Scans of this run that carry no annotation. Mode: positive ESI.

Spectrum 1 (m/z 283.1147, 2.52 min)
(126.022,64%)
(128.074,99%)
(152.067,100%)
(183.106,46%)
(189.088,91%)
(229.196,56%)
(239.164,86%)
(241.077,53%)
(242.023,71%)
(243.289,44%)
(247.237,80%)
(250.121,73%)
(265.142,61%)
(265.258,53%)
(267.146,50%)
(279.074,89%)
(281.133,33%)
(281.247,60%)

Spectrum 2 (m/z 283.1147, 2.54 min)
(82.923,15%)
(109.098,13%)
(110.065,18%)
(121.099,14%)
(123.113,13%)
(143.070,16%)
(173.197,17%)
(191.133,16%)
(203.102,17%)
(231.138,13%)
(233.085,14%)
(244.080,14%)
(249.160,20%)
(251.087,20%)
(251.153,13%)
(265.140,18%)
(266.899,14%)
(283.114,100%)

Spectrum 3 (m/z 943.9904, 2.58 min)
(216.107,14%)
(244.090,14%)
(327.223,16%)
(381.202,19%)
(445.209,18%)
(473.914,19%)
(490.171,12%)
(502.858,14%)
(539.947,13%)
(627.988,19%)
(766.506,16%)
(778.701,14%)
(825.293,13%)
(903.175,14%)
(908.099,15%)
(922.400,13%)
(927.249,22%)
(944.000,100%)

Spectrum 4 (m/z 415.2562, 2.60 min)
(86.095,65%)
(89.055,60%)
(133.087,90%)
(145.048,57%)
(177.056,92%)
(177.114,74%)
(208.983,57%)
(216.126,76%)
(225.106,82%)
(233.186,100%)
(236.100,60%)
(249.147,63%)
(271.164,80%)
(273.089,69%)
(284.151,76%)
(337.227,73%)
(367.136,68%)
(367.186,79%)

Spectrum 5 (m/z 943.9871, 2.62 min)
(162.066,21%)
(173.061,26%)
(191.086,23%)
(251.096,26%)
(263.077,20%)
(286.095,21%)
(291.924,23%)
(292.013,24%)
(327.151,29%)
(331.147,26%)
(413.269,23%)
(483.180,23%)
(603.082,28%)
(627.067,23%)
(709.462,20%)
(775.880,24%)
(851.024,20%)
(943.983,100%)

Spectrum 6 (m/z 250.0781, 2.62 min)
(125.093,57%)
(141.101,49%)
(181.123,38%)
(182.990,52%)
(193.161,35%)
(199.001,37%)
(201.003,50%)
(215.125,100%)
(217.140,31%)
(232.988,38%)
(233.213,48%)
(250.077,51%)

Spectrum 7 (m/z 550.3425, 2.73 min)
(89.057,44%)
(101.062,48%)
(115.961,36%)
(134.090,50%)
(195.125,35%)
(215.079,34%)
(219.127,40%)
(232.831,35%)
(371.158,44%)
(428.274,49%)
(437.169,35%)
(445.178,36%)
(469.273,34%)
(526.990,67%)
(533.311,100%)
(534.413,36%)
(546.061,40%)
(550.336,99%)

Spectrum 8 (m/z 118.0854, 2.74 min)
(117.070,20%)
(117.971,11%)
(118.086,100%)
(118.179,2%)
(118.300,4%)

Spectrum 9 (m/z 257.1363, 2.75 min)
(85.102,17%)
(95.090,13%)
(101.020,15%)
(109.075,10%)
(117.967,12%)
(129.064,12%)
(130.051,17%)
(147.073,12%)
(151.132,10%)
(153.086,16%)
(163.073,13%)
(169.121,11%)
(210.988,13%)
(212.009,15%)
(221.148,14%)
(238.031,14%)
(239.121,10%)
(257.138,100%)

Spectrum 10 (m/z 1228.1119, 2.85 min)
(238.076,30%)
(290.100,31%)
(293.172,15%)
(307.111,100%)
(308.116,19%)
(310.060,16%)
(404.897,19%)
(463.114,17%)
(621.137,15%)
(668.124,18%)
(677.990,15%)
(753.032,18%)
(763.581,15%)
(919.522,15%)
(920.903,15%)
(922.017,69%)
(923.004,32%)
(924.001,16%)

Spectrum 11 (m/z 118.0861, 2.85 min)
(116.980,24%)
(117.978,19%)
(118.085,100%)
(118.109,23%)

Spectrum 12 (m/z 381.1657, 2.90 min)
(125.122,33%)
(136.074,31%)
(143.073,31%)
(173.082,33%)
(174.103,34%)
(197.113,34%)
(199.099,44%)
(207.065,40%)
(221.133,32%)
(229.072,36%)
(232.073,43%)
(264.078,34%)
(272.140,41%)
(331.212,32%)
(334.673,37%)
(363.153,66%)
(379.198,43%)
(381.163,100%)

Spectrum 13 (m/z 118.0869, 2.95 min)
(94.163,30%)
(118.086,100%)

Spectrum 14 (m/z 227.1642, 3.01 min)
(83.894,44%)
(93.076,54%)
(99.079,56%)
(109.102,44%)
(123.091,56%)
(125.091,62%)
(127.075,50%)
(127.108,47%)
(141.087,54%)
(149.137,56%)
(153.084,46%)
(173.131,44%)
(180.114,44%)
(191.142,54%)
(193.161,59%)
(209.153,100%)
(210.156,58%)
(227.161,68%)

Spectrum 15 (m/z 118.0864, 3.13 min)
(96.024,17%)
(118.087,100%)

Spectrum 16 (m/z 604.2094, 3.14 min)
(137.062,21%)
(173.058,20%)
(235.142,21%)
(241.093,21%)
(247.093,18%)
(261.124,19%)
(311.136,25%)
(313.145,20%)
(419.173,21%)
(440.139,34%)
(440.714,20%)
(441.151,48%)
(473.075,21%)
(549.351,18%)
(566.579,27%)
(588.222,21%)
(600.708,23%)
(604.207,100%)

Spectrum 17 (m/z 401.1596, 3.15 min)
(107.054,46%)
(167.077,84%)
(217.084,57%)
(230.078,36%)
(234.073,36%)
(247.098,54%)
(248.075,51%)
(263.106,49%)
(264.075,42%)
(272.148,49%)
(330.110,56%)
(337.102,38%)
(339.127,62%)
(353.106,55%)
(356.133,40%)
(367.125,36%)
(371.152,46%)
(383.151,100%)

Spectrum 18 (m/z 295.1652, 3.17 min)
(101.056,9%)
(121.035,10%)
(131.068,7%)
(139.048,22%)
(139.110,8%)
(153.094,9%)
(167.108,8%)
(177.065,8%)
(182.085,9%)
(195.103,16%)
(206.082,8%)
(221.118,7%)
(251.169,7%)
(277.714,10%)
(279.157,8%)
(283.090,7%)
(293.186,9%)
(295.165,100%)

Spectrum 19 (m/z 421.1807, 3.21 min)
(144.056,43%)
(156.074,37%)
(166.054,43%)
(168.075,46%)
(217.086,65%)
(219.098,34%)
(232.970,59%)
(233.077,100%)
(279.097,35%)
(282.168,38%)
(316.082,48%)
(325.123,47%)
(330.112,39%)
(369.231,38%)
(383.149,59%)
(384.156,74%)
(392.132,38%)
(406.191,35%)

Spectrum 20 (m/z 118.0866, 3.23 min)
(75.914,23%)
(118.086,100%)

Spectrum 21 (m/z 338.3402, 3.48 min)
(81.070,62%)
(101.062,64%)
(137.134,54%)
(151.098,61%)
(160.176,67%)
(167.106,41%)
(179.181,41%)
(184.170,51%)
(221.092,41%)
(226.211,58%)
(255.911,47%)
(276.083,51%)
(296.329,57%)
(321.024,72%)
(321.135,71%)
(321.320,53%)
(336.154,59%)
(338.345,100%)

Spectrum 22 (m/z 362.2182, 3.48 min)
(110.101,30%)
(112.062,36%)
(151.095,32%)
(161.134,29%)
(170.126,30%)
(179.106,34%)
(188.129,100%)
(189.244,32%)
(198.133,30%)
(207.142,41%)
(248.147,30%)
(252.203,37%)
(287.125,35%)
(311.143,33%)
(327.172,32%)
(344.203,33%)
(345.114,34%)
(362.215,38%)

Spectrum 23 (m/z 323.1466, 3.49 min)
(115.072,74%)
(147.083,55%)
(151.110,53%)
(178.092,83%)
(202.104,100%)
(205.119,59%)
(215.074,86%)
(248.906,76%)
(250.064,83%)
(270.085,73%)
(279.174,71%)
(287.115,68%)
(291.086,88%)
(305.061,92%)
(305.141,67%)
(321.170,52%)
(321.206,76%)
(323.151,86%)

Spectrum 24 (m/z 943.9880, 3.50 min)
(83.920,25%)
(233.082,25%)
(286.115,26%)
(313.095,24%)
(408.903,38%)
(437.082,33%)
(447.996,34%)
(537.958,34%)
(542.319,30%)
(575.228,36%)
(585.251,25%)
(686.355,29%)
(754.232,29%)
(757.720,25%)
(830.762,28%)
(934.782,35%)
(940.962,38%)
(943.995,100%)

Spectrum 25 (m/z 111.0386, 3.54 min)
(88.021,49%)
(89.025,100%)
(92.986,65%)
(97.033,61%)
(99.010,56%)
(99.026,63%)
(111.042,12%)

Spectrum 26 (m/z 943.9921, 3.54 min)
(131.132,32%)
(199.251,32%)
(200.049,34%)
(207.062,32%)
(243.109,41%)
(321.131,31%)
(353.126,40%)
(359.170,35%)
(408.960,41%)
(450.141,33%)
(522.077,32%)
(577.328,35%)
(592.119,32%)
(593.073,34%)
(756.134,43%)
(849.923,39%)
(914.364,43%)
(943.991,100%)

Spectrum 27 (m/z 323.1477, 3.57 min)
(101.058,8%)
(115.089,10%)
(116.081,8%)
(117.086,5%)
(121.103,7%)
(131.075,6%)
(156.141,8%)
(169.145,11%)
(176.071,8%)
(189.129,10%)
(249.147,6%)
(257.114,9%)
(261.159,6%)
(305.231,6%)
(306.210,7%)
(313.166,7%)
(321.124,7%)
(323.149,100%)

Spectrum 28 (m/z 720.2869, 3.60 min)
(157.087,44%)
(181.049,100%)
(182.048,36%)
(189.096,46%)
(221.018,35%)
(249.084,43%)
(312.965,40%)
(329.121,36%)
(331.153,62%)
(349.166,34%)
(363.140,36%)
(363.182,37%)
(376.080,43%)
(405.070,35%)
(488.817,32%)
(546.210,33%)
(665.209,34%)
(703.370,33%)

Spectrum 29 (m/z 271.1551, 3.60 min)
(97.065,87%)
(113.060,54%)
(150.071,80%)
(159.121,52%)
(161.139,58%)
(161.970,72%)
(163.029,76%)
(171.074,37%)
(177.125,82%)
(183.103,92%)
(189.086,72%)
(197.236,51%)
(225.157,70%)
(230.990,80%)
(249.103,100%)
(253.155,59%)
(253.211,49%)
(271.155,92%)

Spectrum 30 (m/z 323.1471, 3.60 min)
(101.076,50%)
(113.060,100%)
(127.078,31%)
(135.079,61%)
(140.066,43%)
(161.134,27%)
(165.087,77%)
(173.155,34%)
(204.979,50%)
(210.077,44%)
(251.159,29%)
(287.229,36%)
(301.119,48%)
(304.020,42%)
(306.208,46%)
(307.172,33%)
(307.252,42%)
(321.199,44%)

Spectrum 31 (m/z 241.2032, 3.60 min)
(95.084,10%)
(105.033,8%)
(123.118,22%)
(129.055,11%)
(140.140,9%)
(169.106,10%)
(181.051,10%)
(195.117,8%)
(195.136,12%)
(203.136,7%)
(226.154,9%)
(231.114,12%)
(241.205,100%)

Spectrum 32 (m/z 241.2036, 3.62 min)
(96.088,16%)
(107.085,10%)
(111.048,14%)
(123.117,22%)
(125.095,12%)
(153.086,15%)
(165.097,12%)
(201.003,9%)
(223.133,10%)
(225.076,4%)
(225.112,7%)
(227.061,8%)
(232.030,1%)
(241.203,100%)

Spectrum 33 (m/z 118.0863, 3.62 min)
(117.906,19%)
(118.087,100%)
(118.127,4%)
(118.302,4%)
(118.326,13%)
(118.529,13%)

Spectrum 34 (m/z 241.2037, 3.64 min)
(81.035,74%)
(84.085,84%)
(123.118,97%)
(137.136,100%)
(149.055,69%)
(195.097,52%)
(195.139,38%)

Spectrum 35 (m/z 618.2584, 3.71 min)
(167.077,42%)
(195.061,47%)
(202.118,55%)
(209.072,44%)
(269.944,44%)
(277.154,47%)
(365.208,42%)
(373.828,50%)
(383.153,42%)
(385.097,51%)
(408.120,41%)
(450.073,47%)
(459.080,44%)
(489.243,42%)
(498.232,44%)
(549.057,44%)
(616.250,88%)
(618.257,100%)

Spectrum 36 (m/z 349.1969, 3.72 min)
(120.088,82%)
(125.091,61%)
(135.063,72%)
(135.139,77%)
(141.132,65%)
(181.121,70%)
(207.140,58%)
(209.133,100%)
(219.145,81%)
(220.114,62%)
(237.970,59%)
(241.188,66%)
(271.174,55%)
(295.157,61%)
(301.202,57%)
(310.116,66%)
(332.190,77%)
(349.201,89%)

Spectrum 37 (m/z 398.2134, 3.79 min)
(147.114,39%)
(149.096,40%)
(173.076,30%)
(175.120,39%)
(179.077,32%)
(192.104,38%)
(285.161,30%)
(299.159,38%)
(301.143,38%)
(322.179,40%)
(333.219,49%)
(350.095,35%)
(354.165,37%)
(363.185,30%)
(365.226,34%)
(379.109,34%)
(379.229,34%)
(398.216,100%)

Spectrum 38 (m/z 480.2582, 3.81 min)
(89.067,47%)
(97.101,29%)
(107.052,36%)
(157.129,28%)
(167.062,35%)
(180.082,31%)
(199.122,32%)
(281.167,33%)
(283.169,100%)
(287.135,29%)
(307.172,29%)
(332.041,28%)
(332.135,31%)
(351.954,37%)
(383.079,32%)
(393.195,29%)
(409.229,34%)
(462.252,29%)

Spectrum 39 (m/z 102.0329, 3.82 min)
(79.016,32%)
(81.520,6%)
(88.020,100%)
(90.526,24%)
(99.531,27%)

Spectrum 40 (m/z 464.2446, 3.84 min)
(99.059,54%)
(139.048,41%)
(143.106,47%)
(162.102,52%)
(171.105,61%)
(193.120,39%)
(199.144,48%)
(217.143,40%)
(243.120,46%)
(245.140,71%)
(281.140,43%)
(323.151,40%)
(398.824,41%)
(414.174,38%)
(417.141,47%)
(429.219,100%)
(431.228,41%)
(449.243,41%)

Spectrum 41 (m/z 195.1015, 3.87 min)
(89.059,84%)
(99.077,75%)
(101.058,40%)
(108.971,74%)
(127.993,100%)
(163.032,63%)
(171.961,69%)
(176.068,91%)

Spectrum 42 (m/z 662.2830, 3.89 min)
(99.042,38%)
(151.076,53%)
(157.067,58%)
(181.051,47%)
(181.086,40%)
(191.108,38%)
(202.169,42%)
(209.084,100%)
(209.118,40%)
(235.093,48%)
(251.131,40%)
(270.176,42%)
(360.059,41%)
(417.226,53%)
(489.186,41%)
(529.160,47%)
(585.068,55%)
(633.895,45%)

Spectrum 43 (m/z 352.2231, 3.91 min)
(87.042,65%)
(184.078,77%)
(205.119,64%)
(207.102,80%)
(219.092,81%)
(237.078,100%)
(250.127,67%)
(253.177,70%)
(258.154,94%)
(279.164,81%)
(301.285,67%)
(309.189,72%)
(319.701,86%)
(335.200,75%)
(336.115,86%)
(336.297,70%)
(347.174,93%)
(350.211,87%)

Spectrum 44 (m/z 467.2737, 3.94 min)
(86.095,47%)
(139.050,58%)
(140.069,49%)
(140.092,65%)
(177.088,40%)
(200.085,42%)
(225.076,48%)
(247.127,49%)
(252.140,49%)
(281.904,40%)
(284.181,40%)
(288.153,45%)
(293.176,44%)
(422.828,47%)
(431.237,63%)
(433.257,44%)
(449.251,40%)
(467.277,100%)

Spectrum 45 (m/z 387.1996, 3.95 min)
(108.091,54%)
(165.130,100%)
(167.075,46%)
(169.090,47%)
(195.069,56%)
(200.172,47%)
(207.099,45%)
(217.122,45%)
(243.208,45%)
(247.912,47%)
(261.218,46%)
(279.071,49%)
(293.216,47%)
(316.205,50%)
(323.086,47%)
(351.223,50%)
(354.259,88%)
(372.323,59%)

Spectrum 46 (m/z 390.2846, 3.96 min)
(125.100,29%)
(133.113,33%)
(151.122,30%)
(163.144,25%)
(165.163,26%)
(211.130,28%)
(217.087,28%)
(261.226,34%)
(279.193,27%)
(295.184,26%)
(297.241,30%)
(335.218,26%)
(336.247,44%)
(339.113,26%)
(354.259,100%)
(355.268,51%)
(357.251,27%)
(372.285,26%)

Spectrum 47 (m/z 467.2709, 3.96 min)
(95.086,27%)
(133.081,28%)
(139.113,26%)
(141.096,26%)
(153.088,28%)
(171.102,33%)
(194.127,26%)
(213.107,27%)
(227.132,31%)
(247.049,31%)
(277.095,28%)
(293.060,25%)
(406.972,25%)
(432.220,26%)
(433.130,35%)
(465.143,29%)
(465.242,32%)
(467.270,100%)

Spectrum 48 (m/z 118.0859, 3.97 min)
(100.529,22%)
(118.086,100%)

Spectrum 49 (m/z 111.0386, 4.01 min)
(79.016,75%)
(88.022,74%)
(91.028,39%)
(93.002,17%)
(93.036,14%)
(96.014,88%)
(97.010,100%)
(97.024,74%)
(107.948,31%)
(111.039,66%)

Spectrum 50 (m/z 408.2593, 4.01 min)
(75.021,53%)
(93.071,59%)
(115.108,43%)
(133.088,44%)
(167.067,52%)
(169.087,43%)
(178.891,62%)
(203.126,50%)
(212.127,50%)
(218.134,47%)
(227.133,50%)
(228.135,54%)
(231.126,51%)
(245.143,42%)
(348.171,43%)
(357.209,56%)
(391.221,100%)
(393.258,51%)

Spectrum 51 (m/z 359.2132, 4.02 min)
(117.932,57%)
(126.098,38%)
(163.074,100%)
(171.115,61%)
(184.108,56%)
(189.066,39%)
(195.100,50%)
(199.110,38%)
(215.123,44%)
(226.058,47%)
(247.090,65%)
(259.075,52%)
(291.025,44%)
(291.201,43%)
(307.182,40%)
(307.221,38%)
(339.135,57%)
(339.194,42%)

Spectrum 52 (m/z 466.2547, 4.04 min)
(125.095,71%)
(153.088,63%)
(155.107,71%)
(207.137,58%)
(211.153,55%)
(217.172,69%)
(244.973,63%)
(246.877,57%)
(267.160,63%)
(284.104,67%)
(329.193,58%)
(339.227,62%)
(363.174,51%)
(393.199,76%)
(405.217,52%)
(431.226,100%)
(448.325,67%)
(450.263,56%)

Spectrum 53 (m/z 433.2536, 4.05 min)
(118.092,74%)
(133.104,93%)
(173.115,72%)
(183.103,61%)
(188.124,61%)
(207.134,61%)
(209.084,89%)
(256.150,67%)
(281.133,80%)
(293.201,61%)
(294.208,100%)
(311.222,68%)
(318.216,78%)
(329.034,73%)
(375.140,64%)
(381.225,74%)
(395.295,72%)
(414.227,68%)

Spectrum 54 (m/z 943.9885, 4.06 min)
(178.060,39%)
(270.130,48%)
(328.097,45%)
(353.103,62%)
(355.112,43%)
(411.174,41%)
(443.140,47%)
(489.533,55%)
(517.052,45%)
(548.964,42%)
(549.211,51%)
(569.241,66%)
(666.958,41%)
(832.327,42%)
(848.677,60%)
(866.643,47%)
(914.345,52%)
(943.991,100%)

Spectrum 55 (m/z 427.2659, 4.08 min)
(105.074,19%)
(109.067,26%)
(139.040,24%)
(173.126,22%)
(189.168,26%)
(202.143,30%)
(211.110,20%)
(213.200,20%)
(235.133,20%)
(243.088,20%)
(283.211,22%)
(375.256,19%)
(382.224,24%)
(411.331,20%)
(417.235,19%)
(420.237,24%)
(425.272,22%)
(427.265,100%)

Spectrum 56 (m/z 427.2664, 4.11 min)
(125.098,37%)
(139.108,29%)
(140.073,27%)
(142.080,30%)
(153.093,32%)
(180.052,35%)
(183.109,35%)
(207.137,34%)
(224.016,34%)
(279.124,31%)
(303.071,35%)
(313.166,34%)
(352.219,27%)
(366.204,27%)
(375.264,26%)
(385.148,26%)
(425.241,42%)
(427.262,100%)

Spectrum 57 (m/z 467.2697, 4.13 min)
(103.052,63%)
(129.057,96%)
(135.116,79%)
(140.062,100%)
(149.096,66%)
(168.104,90%)
(175.122,71%)
(209.110,82%)
(221.136,65%)
(245.141,65%)
(251.122,63%)
(261.107,63%)
(279.160,76%)
(315.135,82%)
(445.014,62%)
(449.259,97%)
(465.015,66%)
(465.252,99%)

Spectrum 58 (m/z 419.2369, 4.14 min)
(149.023,59%)
(167.070,53%)
(174.066,54%)
(181.051,66%)
(192.068,55%)
(227.133,50%)
(231.121,100%)
(245.133,62%)
(246.181,67%)
(254.098,55%)
(273.848,77%)
(284.198,58%)
(304.828,60%)
(318.919,56%)
(369.255,56%)
(385.198,58%)
(401.215,58%)
(419.238,55%)

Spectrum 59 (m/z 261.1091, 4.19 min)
(97.097,55%)
(113.062,55%)
(133.101,26%)
(173.024,54%)
(219.089,100%)
(243.156,62%)
(245.156,39%)

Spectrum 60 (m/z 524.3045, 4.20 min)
(135.086,47%)
(171.079,47%)
(171.102,47%)
(187.000,49%)
(204.118,47%)
(245.135,57%)
(261.101,47%)
(317.153,56%)
(319.164,54%)
(335.226,62%)
(337.198,54%)
(401.186,53%)
(473.256,58%)
(487.246,63%)
(489.268,100%)
(491.270,68%)
(499.000,62%)
(509.244,50%)

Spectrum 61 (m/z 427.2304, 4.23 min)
(97.108,9%)
(101.064,8%)
(153.089,9%)
(171.102,10%)
(195.100,9%)
(209.118,12%)
(211.089,17%)
(217.144,10%)
(239.124,9%)
(267.120,16%)
(269.109,13%)
(284.158,9%)
(324.188,9%)
(331.089,11%)
(345.051,9%)
(385.117,9%)
(395.240,16%)
(427.230,100%)

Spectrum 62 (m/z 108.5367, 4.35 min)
(86.998,34%)
(89.505,50%)
(90.592,17%)
(90.947,29%)
(98.016,45%)
(98.514,100%)

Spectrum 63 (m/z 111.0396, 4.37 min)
(74.975,55%)
(79.020,100%)
(88.033,17%)
(97.032,74%)
(99.016,82%)
(102.034,86%)

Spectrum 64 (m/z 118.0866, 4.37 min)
(113.966,9%)
(118.086,100%)

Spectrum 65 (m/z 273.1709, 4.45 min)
(87.924,29%)
(121.100,26%)
(133.099,29%)
(140.116,19%)
(181.123,29%)
(183.117,27%)
(201.133,26%)
(211.139,23%)
(237.156,19%)
(237.219,23%)
(245.136,100%)
(245.170,20%)
(246.149,23%)
(255.151,29%)
(255.177,24%)
(255.234,20%)
(257.183,22%)
(273.170,21%)

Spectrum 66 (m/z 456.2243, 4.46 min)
(97.063,85%)
(141.129,92%)
(153.074,59%)
(164.105,97%)
(183.137,100%)
(227.049,74%)
(251.197,73%)
(277.161,60%)
(299.142,64%)
(330.981,62%)
(349.887,63%)
(350.151,81%)
(361.245,86%)
(385.191,69%)
(420.322,82%)
(421.052,73%)
(423.335,64%)
(454.712,60%)

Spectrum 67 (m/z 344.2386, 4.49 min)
(94.057,39%)
(119.095,53%)
(121.064,45%)
(146.067,38%)
(147.114,38%)
(181.121,36%)
(183.106,42%)
(189.088,35%)
(207.002,36%)
(269.132,43%)
(298.087,40%)
(303.185,35%)
(309.196,40%)
(310.207,39%)
(310.235,36%)
(313.057,36%)
(324.138,37%)
(328.246,100%)

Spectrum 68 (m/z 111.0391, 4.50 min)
(80.992,7%)
(87.005,72%)
(88.022,44%)
(97.024,38%)
(99.010,100%)
(111.041,43%)

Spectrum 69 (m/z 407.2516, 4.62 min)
(83.051,34%)
(83.869,49%)
(122.037,40%)
(139.051,44%)
(156.084,39%)
(181.083,41%)
(191.070,34%)
(192.074,42%)
(212.078,43%)
(219.113,33%)
(226.214,42%)
(236.103,45%)
(250.182,39%)
(269.180,39%)
(349.887,40%)
(388.291,38%)
(389.243,58%)
(407.256,100%)

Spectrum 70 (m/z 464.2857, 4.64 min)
(83.051,52%)
(153.098,52%)
(167.111,59%)
(209.154,60%)
(227.178,48%)
(241.138,57%)
(245.134,67%)
(259.153,86%)
(262.130,54%)
(262.223,63%)
(277.135,60%)
(297.141,46%)
(354.711,49%)
(391.175,49%)
(403.071,47%)
(429.265,100%)
(461.314,53%)
(462.263,55%)

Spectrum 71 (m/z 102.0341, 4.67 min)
(78.478,39%)
(90.527,100%)
(92.408,30%)
(99.432,33%)
(99.664,47%)
(99.763,44%)
(99.803,34%)
(99.924,30%)

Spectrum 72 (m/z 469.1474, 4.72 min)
(132.110,14%)
(135.123,19%)
(167.108,17%)
(177.072,19%)
(287.193,17%)
(305.175,14%)
(337.117,14%)
(352.816,17%)
(356.237,25%)
(383.118,13%)
(389.216,16%)
(409.201,18%)
(409.237,20%)
(411.234,19%)
(416.163,22%)
(437.922,18%)
(467.265,14%)
(469.145,100%)

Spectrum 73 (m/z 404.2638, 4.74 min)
(123.051,55%)
(170.107,55%)
(179.104,44%)
(188.128,100%)
(209.136,80%)
(213.110,46%)
(229.160,55%)
(270.261,44%)
(272.009,44%)
(303.220,50%)
(316.244,52%)
(353.279,47%)
(358.225,46%)
(359.226,48%)
(359.275,47%)
(387.265,67%)
(389.235,62%)
(404.264,96%)

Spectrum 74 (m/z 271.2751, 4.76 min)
(137.134,29%)
(139.078,35%)
(155.141,24%)
(175.146,19%)
(207.211,19%)
(214.174,42%)
(225.151,31%)
(240.231,100%)
(241.237,32%)
(242.239,37%)
(248.000,26%)
(248.978,26%)
(252.203,26%)
(254.136,26%)
(254.184,35%)
(254.255,26%)
(255.199,22%)
(263.081,24%)

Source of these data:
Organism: Homo sapiens
Mass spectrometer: maXis
Sample: treatment: common beauty products applied; time: week 5.5; method: C18 positive ESI, maXis Q-TOF; material: skin swab, Face; clinical group: healthy
Study: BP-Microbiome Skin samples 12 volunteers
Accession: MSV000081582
